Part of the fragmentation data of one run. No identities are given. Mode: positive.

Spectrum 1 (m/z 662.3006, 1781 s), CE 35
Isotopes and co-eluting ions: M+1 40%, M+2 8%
high, >20%:
263.0304,295.1391,311.0910,346.9924,644.1007
mid, 5-20%:
208.8962,227.1974,281.2382,292.9687,299.1413,303.3479,329.1823,346.3240,424.8100,442.5160,443.3931,460.3718,461.0261,478.7512,508.1187,530.0429,533.1700,534.1679,626.5784
low, <5%:
244.9493,310.2522,361.3688,444.7617

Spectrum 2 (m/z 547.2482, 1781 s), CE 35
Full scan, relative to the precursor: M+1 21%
high, >20%:
220.1180,382.0658
mid, 5-20%:
166.1150,371.1642,381.3804,528.5867
low, <5%:
167.1634,182.9381,200.9567,202.1335,218.9652,309.3638,320.1359,346.7642,348.6738,384.0826,385.3159,411.2332,457.1251,497.7564,529.5106,537.2975

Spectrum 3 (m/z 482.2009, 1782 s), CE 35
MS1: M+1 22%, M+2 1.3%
high, >20%:
166.0883

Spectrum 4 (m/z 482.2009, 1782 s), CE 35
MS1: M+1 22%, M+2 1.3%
high, >20%:
166.0884,167.1115,465.1046
mid, 5-20%:
201.1208,254.1086,321.1831,325.1129,351.0990,474.5176
low, <5%:
170.9779,187.2328,214.9845,282.7493,289.9966,305.0187,307.2722,319.8965,325.9764,335.3466,346.3275,350.4107,353.3726,356.2358,381.2364,382.0504,437.4013

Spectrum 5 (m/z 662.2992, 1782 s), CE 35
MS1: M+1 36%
high, >20%:
227.0395,240.8708,258.3264,258.9757,262.9478,281.1239,293.0605,294.9885,299.0559,305.2558,334.9372,346.6927,388.9397,425.0374,443.0228,460.0797,478.8676,497.0803,503.9800,530.2158,569.4990,644.1519
mid, 5-20%:
217.1602,244.9411,310.6783,586.9887,602.7493,645.3032

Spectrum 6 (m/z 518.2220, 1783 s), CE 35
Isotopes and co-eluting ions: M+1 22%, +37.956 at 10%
high, >20%:
166.0893
mid, 5-20%:
299.0815,316.9422,335.1217,501.2948
low, <5%:
173.0354,191.0044,281.1586,353.0079,360.4072,464.1788,500.3251

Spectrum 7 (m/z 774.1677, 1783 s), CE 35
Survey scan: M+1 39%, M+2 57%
high, >20%:
570.1127,645.1386
mid, 5-20%:
699.1277,756.1718
low, <5%:
558.2514,627.1047,681.1801

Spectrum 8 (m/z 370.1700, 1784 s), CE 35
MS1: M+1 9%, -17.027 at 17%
high, >20%:
191.1124,298.8577,317.0022,334.9475
mid, 5-20%:
145.0075,154.9935,162.9288,169.1749,324.1358,326.1873,327.3921,351.8507
low, <5%:
133.0876,165.9890,173.1720,177.1278,231.1245,238.2044,289.0313,293.1953,296.9712,300.0990,309.8223,316.2585,328.0775,347.7630,353.2809,360.8221

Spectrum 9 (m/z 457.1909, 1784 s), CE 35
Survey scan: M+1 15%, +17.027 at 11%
high, >20%:
163.0963,272.2531,276.3176,287.1030,295.0856,303.0128,338.8916,356.7957,385.3267,400.7526,425.3017,434.8932,438.6576,439.3658
mid, 5-20%:
218.0485,277.0630,293.7918,298.0221,316.1004,321.1333,324.7234,328.8935,329.8498,375.9502,379.1644,409.4110,415.3772,420.8191

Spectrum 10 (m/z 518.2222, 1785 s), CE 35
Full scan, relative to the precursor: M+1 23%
high, >20%:
166.0934
mid, 5-20%:
299.0457,317.1409,335.0887,500.2931,501.2454
low, <5%:
172.9840,281.0536

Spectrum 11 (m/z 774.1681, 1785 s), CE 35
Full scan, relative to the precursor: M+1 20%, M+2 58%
high, >20%:
570.0621,645.1717
mid, 5-20%:
699.1586,756.1035
low, <5%:
542.1926,552.0672,558.1176,627.1817,681.0378

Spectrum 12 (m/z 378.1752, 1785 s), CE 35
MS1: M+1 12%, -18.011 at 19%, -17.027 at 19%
high, >20%:
181.0131,360.1914,361.0470
mid, 5-20%:
137.0176,215.9300,217.0730,276.1268,288.9294,318.1404,324.7471,341.7967
low, <5%:
125.9651,133.0027,134.0804,137.8951,178.2193,237.2884,254.2206,255.0826,265.1560,274.0391,297.1865,300.1548,306.9436,319.0409,332.3290,356.2857

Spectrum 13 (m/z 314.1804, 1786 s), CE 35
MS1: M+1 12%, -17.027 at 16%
high, >20%:
134.9395,296.3006,296.9397
mid, 5-20%:
152.0764,278.9527
low, <5%:
150.0741,252.7618,268.2557,271.2498,282.1033,283.3008

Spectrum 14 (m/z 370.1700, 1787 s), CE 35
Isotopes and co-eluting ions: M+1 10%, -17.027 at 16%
high, >20%:
191.0422,299.0240,334.8837,352.2592,352.9861
mid, 5-20%:
173.0422,190.1586,233.1194,281.0065,316.3795,317.0330,324.3616,328.2120,333.9071
low, <5%:
137.0311,154.8305,163.0912,208.0266,238.0057,243.2191,263.0206,268.0778,289.0301,297.2290,305.8705,326.2708,332.4052,365.3562

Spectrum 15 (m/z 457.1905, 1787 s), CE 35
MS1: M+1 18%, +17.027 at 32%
high, >20%:
163.0409,320.9535,325.0572,339.0024,413.1857,439.3884
mid, 5-20%:
239.0995,240.1271,275.1794,277.0762,281.0919,295.1986,302.9332,305.8761,319.2455,323.8729,334.0863,348.0206,351.0132,352.9543,364.3094,368.3373,370.2858,395.1726,421.1604,422.1498,438.5160
low, <5%:
153.9680

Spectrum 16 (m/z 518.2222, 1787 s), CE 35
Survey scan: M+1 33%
high, >20%:
165.9895
mid, 5-20%:
298.9899,335.1168,501.1796
low, <5%:
172.8930,281.0966,316.7850,356.1489,500.0665

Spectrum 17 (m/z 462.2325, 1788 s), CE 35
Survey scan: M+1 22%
high, >20%:
166.0716
low, <5%:
134.9779,269.1039

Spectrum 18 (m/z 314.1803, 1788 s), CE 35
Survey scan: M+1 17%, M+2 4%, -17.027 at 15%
high, >20%:
134.9725,295.9818
mid, 5-20%:
116.9632,152.0445,181.0359,231.0831,269.2861,278.9682
low, <5%:
107.0501,197.0658,215.0916,224.0935,226.0199,239.1073,241.8127,254.2064,268.1448,270.1467,272.8282,290.7344,304.7426

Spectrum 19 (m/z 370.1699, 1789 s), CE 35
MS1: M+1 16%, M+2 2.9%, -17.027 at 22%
high, >20%:
191.0481,298.9355,334.2372,334.9780,352.1823,353.0055
mid, 5-20%:
172.9634,317.3086,324.1773,326.1517,327.8110
low, <5%:
148.1020,154.8937,162.8553,208.2120,232.9974,238.2072,264.2947,297.1700,310.2996,331.1374,342.3279,349.0194,354.0249

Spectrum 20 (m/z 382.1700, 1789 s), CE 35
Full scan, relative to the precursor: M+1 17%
high, >20%:
220.1750,364.2615
mid, 5-20%:
346.2626
low, <5%:
327.8685

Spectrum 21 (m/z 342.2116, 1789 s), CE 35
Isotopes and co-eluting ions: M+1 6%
high, >20%:
134.9780,296.6849
mid, 5-20%:
116.9877,314.3571,324.3368
low, <5%:
180.1273,230.9724,295.6766,307.0654,323.1624,325.2245

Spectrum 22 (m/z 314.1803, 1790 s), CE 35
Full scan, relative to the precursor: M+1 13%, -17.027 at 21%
high, >20%:
134.9469
mid, 5-20%:
116.9943,278.9756
low, <5%:
152.1678,180.8968,248.8126,251.0069,269.2289

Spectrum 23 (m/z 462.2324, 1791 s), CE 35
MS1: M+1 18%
high, >20%:
166.0123
low, <5%:
134.9029,193.0750,269.1104,330.1238,363.3273

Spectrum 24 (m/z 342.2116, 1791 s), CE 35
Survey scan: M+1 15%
high, >20%:
134.9018,296.8548,324.2538
mid, 5-20%:
116.9679,296.1703,306.8983
low, <5%:
230.8665,323.1944,325.1817

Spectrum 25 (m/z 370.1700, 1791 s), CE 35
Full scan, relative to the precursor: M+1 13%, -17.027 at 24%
high, >20%:
294.8488,354.4028,355.0678
mid, 5-20%:
166.0470,210.2062,222.8310,258.8023,306.1639,312.3748,327.0661,336.8548,353.7930,357.7068,362.8383
low, <5%:
110.0110,128.9364,175.0787,188.8428,213.0309,240.1274,241.0860,248.1340,255.2654,258.0997,280.1267,291.8460,313.2200,363.8532

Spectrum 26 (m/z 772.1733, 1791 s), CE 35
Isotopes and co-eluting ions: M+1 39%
high, >20%:
570.1729,645.1236
mid, 5-20%:
699.2965,756.1752
low, <5%:
542.1243,558.2302,627.1302,681.2142

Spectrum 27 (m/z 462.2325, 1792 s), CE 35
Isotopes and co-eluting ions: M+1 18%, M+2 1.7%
high, >20%:
165.9640
mid, 5-20%:
269.1598
low, <5%:
134.9378,330.2180,345.1416,363.1079,444.2097

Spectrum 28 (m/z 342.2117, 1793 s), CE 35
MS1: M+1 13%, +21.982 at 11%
high, >20%:
134.9945,296.8582
mid, 5-20%:
116.9884,231.0790,306.9236,324.3133,325.0172
low, <5%:
179.1054,179.9519,289.0971,295.9918,306.2343,323.2189

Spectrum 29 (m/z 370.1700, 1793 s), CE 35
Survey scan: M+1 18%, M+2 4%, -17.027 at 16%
high, >20%:
295.0941,354.1656,354.9542
mid, 5-20%:
115.0163,173.0066,192.2260,210.0064,223.0546,239.9038,257.7831,258.8741,300.9610,326.8497,342.4117,344.3230,363.0797
low, <5%:
110.1072,135.8833,150.0118,155.1768,174.1652,190.9726,192.9537,214.0416,240.9309,297.1266,310.1872,337.2239

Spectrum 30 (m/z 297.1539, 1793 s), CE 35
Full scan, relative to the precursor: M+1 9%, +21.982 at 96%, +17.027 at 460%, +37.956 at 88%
high, >20%:
279.1373
mid, 5-20%:
243.1987,251.1771,261.1040,277.1897,280.1641
low, <5%:
106.0997,125.1497,133.0424,163.0658,197.1480,215.1688,216.0148,219.0503,252.0827,253.2635,262.0106,282.0404,288.3168

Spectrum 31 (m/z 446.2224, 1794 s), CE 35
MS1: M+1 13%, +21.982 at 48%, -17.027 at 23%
high, >20%:
152.1248,314.1981,428.5257
mid, 5-20%:
134.8720,165.9401,219.2300,235.0898,238.7878,283.2265,295.2943,296.6905,323.1321,352.1617,371.0808,379.1803,400.0299,401.9516,410.4043,433.8148
low, <5%:
198.0665,247.1786,266.2489,267.0269,285.2197,297.3295,317.1230,331.3044,341.6918

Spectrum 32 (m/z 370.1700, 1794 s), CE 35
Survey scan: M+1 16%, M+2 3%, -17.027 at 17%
high, >20%:
295.1742,354.2779,355.0699
mid, 5-20%:
110.0726,162.9580,210.0936,222.9457,240.1825,291.1330,309.2912,327.2756,336.3145,337.1223,353.2964,363.1859
low, <5%:
114.9489,143.0383,175.0612,194.9776,202.9086,254.8489,282.0157,288.0168,300.7983,315.2512,330.2090,344.2336,363.9444

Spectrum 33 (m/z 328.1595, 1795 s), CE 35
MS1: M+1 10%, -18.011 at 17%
high, >20%:
134.9945,148.9709
mid, 5-20%:
130.9336,268.2908,296.6818,308.9831,309.7950,311.3513
low, <5%:
102.9267,166.1060,196.1435,221.9298,229.2429,234.1083,252.1275,264.8575,282.2440,283.2718,284.1825,286.2755,292.9234,313.3036

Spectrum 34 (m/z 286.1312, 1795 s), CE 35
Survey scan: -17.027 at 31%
high, >20%:
121.9978,268.1068,268.8245
mid, 5-20%:
123.1503,147.0633,155.9785,164.9612,187.0387,197.1249,210.9504,213.1275,225.1696,228.0309,240.1846,241.9391,243.1305,244.0883,251.0134,254.1652,258.1038,267.2322,277.0970
low, <5%:
165.8927,170.9085,175.0581,224.0741,255.0909,256.1208

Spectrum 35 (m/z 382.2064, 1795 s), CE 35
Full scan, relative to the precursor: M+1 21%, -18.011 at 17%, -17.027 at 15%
high, >20%:
220.1442,364.1686
mid, 5-20%:
166.9746,174.8426,176.9751,201.9851,202.9928,247.9578,322.9915,328.7477,346.2121,373.3542
low, <5%:
135.9853,173.0437,173.9830,189.2288,230.9785,297.7990,300.2759,319.2550,322.1182,336.1581,354.0447,359.3373,363.2254,365.0534

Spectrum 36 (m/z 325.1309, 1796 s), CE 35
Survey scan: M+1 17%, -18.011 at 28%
high, >20%:
268.1154,269.2541
low, <5%:
212.1166

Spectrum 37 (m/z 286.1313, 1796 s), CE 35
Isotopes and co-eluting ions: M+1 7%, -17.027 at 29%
high, >20%:
121.9678,239.9711,268.2126,269.1185
mid, 5-20%:
122.9088,148.1737,168.9593,198.1392,225.1208,226.1813,242.1325,243.0824,251.1453,257.7627,267.2898
low, <5%:
110.9062,128.0332,133.8891,146.9167,155.0573,168.0039,173.0242,183.0418,196.1497,197.1038,211.1919,228.0543,277.3001

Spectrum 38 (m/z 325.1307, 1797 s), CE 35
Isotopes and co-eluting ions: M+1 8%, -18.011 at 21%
high, >20%:
268.1365,269.1942
low, <5%:
211.9850,307.1609

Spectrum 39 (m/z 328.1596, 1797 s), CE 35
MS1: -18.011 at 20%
high, >20%:
134.9379,148.9783,286.6955,310.3486
mid, 5-20%:
256.7525,283.2205,296.8875,299.1454,300.3356,309.3094,311.3113
low, <5%:
102.9865,117.0024,133.0210,152.0535,166.1605,212.1957,265.2072,269.1429,270.2104,271.0771,279.0451,282.1267,284.0775,304.6724,313.0170,318.7193,319.7101

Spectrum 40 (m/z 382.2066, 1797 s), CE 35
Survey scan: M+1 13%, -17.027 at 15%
high, >20%:
220.0237,321.9682,323.0235,328.4001,346.2939,364.2529
mid, 5-20%:
157.0122,167.2035,174.8785,184.9596,202.9042,260.8744,276.8961,293.2322,311.0487,318.0748,336.2224,366.0203,367.9579,373.2150
low, <5%:
121.1064,148.8301,171.0860,202.1731,228.2368,306.9516,352.9258,354.2293

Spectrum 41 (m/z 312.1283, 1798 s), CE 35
high, >20%:
230.9496,276.8168
mid, 5-20%:
183.0728,249.1171,259.0229
low, <5%:
104.9996,179.9563,181.9355,266.0809

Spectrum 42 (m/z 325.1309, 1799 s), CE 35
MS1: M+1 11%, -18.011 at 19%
high, >20%:
268.1016,269.1780
low, <5%:
212.0594,307.0762

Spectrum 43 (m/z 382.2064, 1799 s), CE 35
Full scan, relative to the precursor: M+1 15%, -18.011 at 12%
high, >20%:
167.1023,220.1292,329.0716,346.3311,347.1512,364.1519,372.8063
mid, 5-20%:
139.0702,169.0013,184.9492,252.9677,284.0792,292.3394,305.9216,312.8893,320.1466,322.1352,323.0092,365.1376
low, <5%:
136.9225,151.1727,203.2129,230.8478,251.2969,295.7170,301.1561,335.9370,337.1418

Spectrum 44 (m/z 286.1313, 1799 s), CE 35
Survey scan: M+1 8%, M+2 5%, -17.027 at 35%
high, >20%:
121.9851,268.1860,268.8870
mid, 5-20%:
122.9672,164.9401,168.9483,189.0244,197.2427,224.9632,226.0135,241.2516,242.0294,243.2866,244.7560,251.0615,266.7515,277.0928
low, <5%:
147.0590,171.0666,173.1267,179.8569,198.0591,200.8518,210.9851,229.2182,238.1954,255.9562,257.1430

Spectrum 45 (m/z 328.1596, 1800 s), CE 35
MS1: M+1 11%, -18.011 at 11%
high, >20%:
148.9238
mid, 5-20%:
131.0012,133.0448,135.0650,283.0847,292.0606,296.7354,299.2754,309.8011
low, <5%:
103.0977,117.0271,121.0193,166.1401,230.1496,268.1124,269.1566,270.2366,281.9803,292.9436

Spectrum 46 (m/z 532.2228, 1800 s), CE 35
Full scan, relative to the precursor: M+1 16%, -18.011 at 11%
high, >20%:
299.0498,334.8774,352.3137,352.9221,514.3422
mid, 5-20%:
281.2234,316.8195,333.3839,370.1171,409.2748,414.1875,459.2435,469.0231,488.2264,496.7593,513.7388,519.4580,520.5631
low, <5%:
167.0656,173.0517,354.2164,365.8089,417.2077,419.1962,442.1832,483.5676,484.1849,515.2015

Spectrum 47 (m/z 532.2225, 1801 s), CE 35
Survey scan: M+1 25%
high, >20%:
298.9534,316.9732,334.2645,335.0693,352.1251,352.8886,513.8701
mid, 5-20%:
253.0401,281.1918,350.4258,459.3196,488.3205,497.1777
low, <5%:
166.9491,172.9897,204.8504,232.8476,271.8035,305.3250,354.7762,370.3890,400.3149,414.1602,514.9004

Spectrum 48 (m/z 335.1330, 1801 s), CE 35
high, >20%:
137.0274,172.9457,317.0026
mid, 5-20%:
138.0135,154.9834,190.9248,255.1983,281.1481,289.1130,292.1167,299.0993,307.2099
low, <5%:
127.0824,168.0865,212.9669,262.2941,269.1624,291.2098,298.1083,326.2433

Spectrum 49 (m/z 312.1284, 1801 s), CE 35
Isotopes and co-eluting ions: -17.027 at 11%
high, >20%:
230.9341,276.9271
mid, 5-20%:
183.0919,249.0795
low, <5%:
104.9297,180.1024,181.9492,259.1379,266.1604,294.1331

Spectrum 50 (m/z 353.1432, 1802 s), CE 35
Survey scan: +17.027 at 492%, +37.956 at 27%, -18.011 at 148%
high, >20%:
307.1839,335.0602,335.7087,344.1053
mid, 5-20%:
130.9617,154.8103,167.1568,190.9184,208.0528,209.2436,219.1185,220.9925,228.1837,256.2085,263.3217,282.0254,293.2036,297.9997,309.1506,313.7756,317.2201,330.1007,333.0884
low, <5%:
173.8177,199.1541,233.1995,237.1571,325.2776

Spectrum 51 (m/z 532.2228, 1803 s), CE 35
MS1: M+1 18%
high, >20%:
299.0716,316.9578,335.1562,352.0959,352.7878,488.0827,514.3486
mid, 5-20%:
232.9583,281.0898,348.3605,400.2943,459.1235,485.9162,513.5077
low, <5%:
168.1695,172.9363,235.1243,251.0667,256.2520,294.0782,365.3850,370.3649,371.2879,399.0908,414.2529,430.4584,453.2833,515.3502

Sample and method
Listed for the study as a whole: Petroselinum crispum, blank sample
Instrument: LTQ-FT (Thermo Fisher Scientific)
Sample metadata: organism: Petroselinum crispum; tissue: shoot; treatment: greenhouse grown, 34S labeled; cultivar: Paramount
Study: LC-MS analysis of parsley
